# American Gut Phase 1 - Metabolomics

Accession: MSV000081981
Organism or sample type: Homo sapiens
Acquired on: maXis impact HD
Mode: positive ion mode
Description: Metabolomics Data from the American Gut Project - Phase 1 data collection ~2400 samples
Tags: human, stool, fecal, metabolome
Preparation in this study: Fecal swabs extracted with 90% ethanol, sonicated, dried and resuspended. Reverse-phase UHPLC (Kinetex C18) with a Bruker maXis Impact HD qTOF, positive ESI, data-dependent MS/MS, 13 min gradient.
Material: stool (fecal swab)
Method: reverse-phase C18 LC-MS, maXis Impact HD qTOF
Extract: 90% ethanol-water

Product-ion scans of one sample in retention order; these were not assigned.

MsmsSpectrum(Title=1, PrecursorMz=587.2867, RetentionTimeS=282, mz_array=[587.289, 585.296, 585.253, 525.229, 467.220, 439.214, 300.144, 299.141, 227.141, 133.083], intensity_array=[9999, 677, 1194, 347, 475, 395, 1067, 4772, 336, 592])

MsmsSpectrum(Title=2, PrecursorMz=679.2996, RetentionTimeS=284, mz_array=[677.403, 677.358, 665.206, 608.048, 419.238, 377.125, 303.171, 180.105, 177.112, 89.058], intensity_array=[5181, 6748, 5298, 5298, 6988, 5543, 8912, 8432, 7707, 9999])

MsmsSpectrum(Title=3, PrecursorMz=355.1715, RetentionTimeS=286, mz_array=[355.175, 353.235, 295.147, 234.076, 171.140, 155.054, 147.118, 133.100, 95.083, 75.027], intensity_array=[9999, 811, 877, 702, 746, 636, 1338, 1360, 1360, 746])

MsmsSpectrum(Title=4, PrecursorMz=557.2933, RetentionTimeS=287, mz_array=[557.292, 555.344, 554.339, 541.391, 199.133, 133.085, 131.071, 131.043, 119.082, 117.090], intensity_array=[9999, 544, 599, 1047, 571, 803, 762, 544, 585, 898])

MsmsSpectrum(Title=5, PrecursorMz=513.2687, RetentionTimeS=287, mz_array=[513.265, 511.277, 511.229, 461.234, 445.038, 438.318, 406.874, 393.193, 341.171, 177.112], intensity_array=[9999, 2121, 3261, 2175, 1088, 1008, 981, 981, 1008, 1088])

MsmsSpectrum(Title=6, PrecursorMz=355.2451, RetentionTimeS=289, mz_array=[355.250, 353.232, 353.150, 339.241, 337.180, 264.090, 177.125, 147.112, 116.076, 93.065], intensity_array=[9999, 1485, 991, 1083, 1238, 991, 929, 991, 1083, 1114])

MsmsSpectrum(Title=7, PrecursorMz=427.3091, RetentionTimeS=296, mz_array=[410.282, 409.278, 172.141, 171.138], intensity_array=[330, 1260, 1144, 9999])

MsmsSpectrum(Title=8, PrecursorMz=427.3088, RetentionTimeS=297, mz_array=[410.288, 409.280, 172.141, 171.137], intensity_array=[330, 1771, 1565, 9999])

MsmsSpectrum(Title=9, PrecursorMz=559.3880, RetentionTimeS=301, mz_array=[559.388, 542.363, 541.358, 172.141, 171.138, 133.085, 89.058], intensity_array=[1166, 402, 1836, 1046, 9999, 623, 489])

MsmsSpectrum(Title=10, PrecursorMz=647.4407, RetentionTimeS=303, mz_array=[647.440, 630.412, 629.410, 177.112, 172.140, 171.138, 133.086, 89.058], intensity_array=[1854, 563, 1456, 390, 801, 9999, 705, 643])

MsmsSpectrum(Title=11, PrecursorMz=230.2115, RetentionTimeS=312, mz_array=[230.213, 213.102, 212.237, 212.199, 202.214, 202.179, 150.135, 148.084, 135.940, 95.083], intensity_array=[9999, 302, 643, 446, 3452, 315, 381, 381, 328, 381])

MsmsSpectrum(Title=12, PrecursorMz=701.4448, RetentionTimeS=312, mz_array=[699.318, 698.308, 391.282, 390.273, 389.267, 372.261, 371.256, 354.253, 353.247, 133.089], intensity_array=[1398, 2457, 951, 2529, 9999, 1855, 4240, 1940, 2844, 795])
